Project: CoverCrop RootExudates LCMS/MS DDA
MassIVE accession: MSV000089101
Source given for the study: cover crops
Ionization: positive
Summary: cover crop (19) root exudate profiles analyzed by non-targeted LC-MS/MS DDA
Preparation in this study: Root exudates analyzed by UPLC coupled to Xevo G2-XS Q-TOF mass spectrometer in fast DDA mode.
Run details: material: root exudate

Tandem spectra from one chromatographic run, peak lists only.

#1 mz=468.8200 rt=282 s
strong (>30%): 114.0923
medium (5-30%): 115.0948 155.1289 182.1523 196.1699 209.1688 210.1501 212.1714 213.2044 220.1902 227.1756 227.1875 228.1609 228.1705 244.2099 268.2133 268.7145 275.2077 322.2491 323.2414 326.2805 336.2316 340.2577 341.2458 341.2609
weak (<5%): 155.1370 213.1930 219.1628 223.1493 226.1917 241.1565 331.7630 338.7405 396.8006 436.3124 453.3393

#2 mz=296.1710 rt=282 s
strong (>30%): 214.1230
medium (5-30%): 199.0995 215.1270
weak (<5%): 114.0942

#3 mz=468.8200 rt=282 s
strong (>30%): 114.0918 210.1482 227.1763 268.2146
medium (5-30%): 100.1114 115.0933 131.1145 155.1335 196.1708 209.1665 210.1621 211.1523 212.1716 214.2072 228.1632 241.1553 244.2044 268.7179 268.7275 275.2050 276.7298 322.2515 323.2345 324.7530 325.2613 326.2806 333.2692 336.2298 340.2542 341.2389 341.2530 352.6735 435.3294 436.3133 436.3348 439.3654

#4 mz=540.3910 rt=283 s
strong (>30%): 114.0918 227.1765 340.2607 523.3887
medium (5-30%): 184.1316 209.1680 210.1520 226.1917 228.1576 228.1670 228.1792 244.2023 279.2064 297.2298 339.2763 341.2445 341.2652 357.2849 409.3181 410.3029 411.3036 427.3600 522.4000 524.3796
weak (<5%): 131.1196 297.2156 322.2560 340.2836 392.2916 410.3244 505.3685

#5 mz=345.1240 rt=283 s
strong (>30%): 245.1001 259.1160
medium (5-30%): 260.1227 273.1279
weak (<5%): 112.1135 114.0985 173.0775 246.1005

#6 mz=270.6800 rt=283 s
strong (>30%): 114.0920
medium (5-30%): 100.1140 115.0958 212.1451 213.1539 214.1566 227.1796
weak (<5%): 96.0801 198.1310

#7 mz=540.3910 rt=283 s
strong (>30%): 114.0916 227.1762 340.2624 523.3913
medium (5-30%): 166.1260 184.1376 209.1641 226.1922 228.1600 228.1806 244.2035 279.2070 296.2314 297.2179 339.2745 341.2407 341.2571 357.2816 357.2949 392.2911 409.3167 410.3027 427.3671 522.4012 524.3781 524.3978
weak (<5%): 115.0919 266.2144 268.1530 268.7244 322.2537 342.2461 396.3136 410.3211 411.3126 413.2479

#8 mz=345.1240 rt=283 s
strong (>30%): 245.1003 259.1143
medium (5-30%): 112.1117 187.0955 273.1294
weak (<5%): 114.0905 114.0961 160.0397 201.0749 202.0467 243.1710 246.1014 260.1201

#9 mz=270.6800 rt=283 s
strong (>30%): 114.0914 213.1510
medium (5-30%): 96.0815 100.1131 114.0977 115.0965 198.1262 198.1601 212.1422 214.1548
weak (<5%): 114.1267 143.1223 148.1317 171.1014 180.0878 189.1060 196.1741 201.9516 209.1692

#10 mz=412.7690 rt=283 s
strong (>30%): 114.0918 196.1344
medium (5-30%): 100.1130 114.0545 209.1648 210.1499 213.1599 227.1758 228.1609 322.2516 323.2328 341.2446 379.2608
weak (<5%): 112.1129 115.0957 166.1223 196.1702 231.1722 252.1966 266.2149 268.2142 283.2374 326.2916

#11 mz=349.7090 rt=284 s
strong (>30%): 114.0915 213.0913
medium (5-30%): 96.0818 100.0755 100.1116 107.0484 107.0548 112.1137 112.1196 114.1001 119.0466 141.1139 148.1247 155.1314 182.1591 187.0806 196.1696 199.1810 210.1506 213.1987 225.0912 225.1008 227.1803 269.1480 332.2032
weak (<5%): 100.1193 114.0536 155.1097 179.1580 182.1503 183.1611 187.0692 209.1654 214.0963 268.1669 332.2224

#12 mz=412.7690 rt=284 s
strong (>30%): 114.0917 196.1334
medium (5-30%): 100.1128 114.0552 166.1232 209.1645 210.1502 213.1598 227.1762 228.1628 266.2145 268.2126 322.2516 323.2342 379.2586
weak (<5%): 96.0802 112.1110 115.0935 182.1582 196.1701 231.1735 252.2047 283.2366 340.2624 341.2470 396.2889

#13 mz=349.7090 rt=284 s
strong (>30%): 112.1112 114.0916 148.1222 213.0919 213.1011
medium (5-30%): 79.0598 100.0775 100.1099 100.1149 107.0486 107.0542 107.0581 111.0461 112.1173 114.1013 126.0918 133.0294 138.0904 141.1127 179.1512 182.1552 187.0726 196.1728 203.0590 209.1725 210.1434 210.1545 211.1499 213.1976 225.0941 268.0974 268.1116 269.1516 326.2827 327.2949 332.1911

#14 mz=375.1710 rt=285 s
strong (>30%): 245.1381 317.1572
medium (5-30%): 114.0943 259.1169 259.1507 273.1313 318.1632
weak (<5%): 215.0864 246.1412 303.1844

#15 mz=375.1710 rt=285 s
strong (>30%): 245.1376 317.1583
medium (5-30%): 215.0869 259.1190 318.1642
weak (<5%): 114.0924 246.1425 259.1508 273.1328

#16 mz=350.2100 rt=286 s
strong (>30%): 213.0915
medium (5-30%): 69.0699 83.0858 100.1129 107.0472 107.0521 108.0527 112.0547 112.1122 114.0629 114.0897 114.0967 119.0516 121.0746 134.1086 138.0874 138.0946 141.1143 148.1201 148.1323 171.1101 182.1539 182.1644 183.1637 195.0841 196.1355 196.1737 210.1524 213.1599 213.1876 213.2004 214.0976 236.1347 333.2224
weak (<5%): 235.1233 269.1536

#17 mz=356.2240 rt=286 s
strong (>30%): 114.0924
medium (5-30%): 96.0794 100.1099 100.1159 112.1085 115.0956 141.1177 148.1210 182.1559 196.1697 209.1643 210.1475 210.1559 226.1931 227.1746 228.1722 323.2390
weak (<5%): 111.0461 112.1163 148.1320 162.1179 169.1142 205.1683 213.1868 213.1983 228.1635 230.2240 322.2522 326.2808 339.2804 340.2690

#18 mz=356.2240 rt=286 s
strong (>30%): 114.0914
medium (5-30%): 96.0834 100.1128 148.1205 155.1084 182.1584 196.1694 209.1643 210.1407 210.1528 213.1967 226.1983 244.2119 323.2282 326.2778
weak (<5%): 71.0567 89.0614 110.0632 112.1103 112.1166 128.0764 128.1058 132.1136 141.1157 148.1301 155.1279 178.1249 182.1485 198.1602 210.1667 213.2047 220.1932 227.1828 228.1669 273.2162 312.2663

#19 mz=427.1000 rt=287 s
strong (>30%): 114.0930 166.1238 210.1496 266.2118 397.1331
medium (5-30%): 100.1118 112.1128 128.0713 209.1612 209.1712 211.1565 227.1782 228.1607 244.2063 265.2292 267.2151 283.2406 300.2658 301.2650 323.0963 337.1112 367.1244 392.2905 393.2840 409.2699 410.3055
weak (<5%): 121.0991 182.1550 184.1380 266.2362 283.2567 305.2212 307.1054 398.1310 411.3068

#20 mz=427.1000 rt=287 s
strong (>30%): 114.0913 210.1491 266.2134 397.1331
medium (5-30%): 100.1125 111.0452 166.1238 182.1556 184.1348 227.1754 227.1870 228.1607 265.2280 267.2192 277.0988 283.2358 283.2482 300.2637 307.1009 337.1110 367.1211 392.2788 392.2939 393.2788 410.2890 410.3028
weak (<5%): 128.0763 138.1258 209.1665 284.2433 301.2709 376.7008

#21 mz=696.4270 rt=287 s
strong (>30%): 89.0602 133.0866 177.1120 679.4131
medium (5-30%): 131.0724 221.1347 221.1451 265.1667 680.4166 696.4312
weak (<5%): 175.0942 309.1994 353.2188

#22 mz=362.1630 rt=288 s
strong (>30%): 114.0928
medium (5-30%): 83.0926 96.0837 98.1006 99.0543 100.1188 112.0804 112.1103 112.1160 126.0883 141.1241 142.0879 145.1354 149.0289 155.1305 188.1061 192.1781 206.1590 207.0691 209.1566 210.1488 220.1835 223.1625 226.1908 227.1741 229.1617 234.1683 235.1495 247.1446 262.1428 262.1572 280.1629 281.1506 303.1342 323.2385 327.1458

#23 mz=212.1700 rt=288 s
strong (>30%): 95.0857 130.1233 130.1287 182.0977 196.1142 197.1201
medium (5-30%): 55.0563 83.0885 91.0506 93.0743 127.0593 128.0685 141.0771 152.0642 170.0962 171.1073 184.1159 198.1249 210.1257
weak (<5%): 67.0576 69.0769 86.9205 100.1154 129.0749 131.1253 132.0599 143.9528 155.0838 166.0757 167.0797 194.0883 195.1100 210.1389

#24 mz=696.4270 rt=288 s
strong (>30%): 89.0603 133.0859 177.1126 679.4115
medium (5-30%): 131.0711 175.0956 221.1393 265.1660 680.4148
weak (<5%): 87.0435 134.0906 309.1935

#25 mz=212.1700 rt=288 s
strong (>30%): 95.0852 130.1225 196.1128 197.1249
medium (5-30%): 55.0534 67.0540 69.0694 71.0531 83.0900 93.0687 95.0773 95.0916 112.1149 115.0535 127.0587 128.0649 130.0687 152.0590 167.0873 168.0862 170.1001 171.1033 181.0940 182.0937 183.1006 184.1106 195.1081 196.1269 197.1132 198.0736 210.1293
weak (<5%): 94.0710 96.0835 142.0771 184.1258 198.1230

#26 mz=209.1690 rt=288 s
strong (>30%): 127.1231
medium (5-30%): 83.0861 100.0770 128.1267
weak (<5%): 111.0446

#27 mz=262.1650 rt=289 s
strong (>30%): 114.0925 180.1032 181.1394
medium (5-30%): 82.0724 95.0837 100.1111 100.1184 104.0610 105.0676 111.0467 115.0940 116.0373 120.0933 121.0988 126.0648 126.0922 130.0646 135.0784 137.0444 138.0537 139.1106 142.0828 147.0922 159.0552 160.1254 161.1022 181.1120 192.1487 203.1061 204.0846 204.1782 213.2160 218.1049 219.1298 244.2030 245.2065

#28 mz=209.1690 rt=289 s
strong (>30%): 127.1234
medium (5-30%): 83.0866 100.0770
weak (<5%): 55.0549 111.0460 128.1254

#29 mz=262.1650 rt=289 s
strong (>30%): 114.0894 180.1014
medium (5-30%): 83.0881 86.0621 91.0531 96.0792 99.0656 100.0816 100.1154 119.0048 123.0952 134.0985 137.1035 138.0531 138.1264 148.1180 150.0607 161.1161 162.0587 163.1184 172.0468 176.0897 177.1243 179.1152 180.1374 181.1017 181.1226 181.1352 189.0524 189.1560 191.1143 197.0881 217.1036 225.1643 244.1887 262.1640

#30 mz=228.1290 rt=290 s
strong (>30%): 100.0768 111.0436 182.1521
medium (5-30%): 82.0639 83.0928 114.0942 118.0661 119.0641 119.0689 119.0746 128.0702 145.0767 146.0817 182.1630
weak (<5%): 55.0540 83.0476 83.0529 145.1062 168.0685
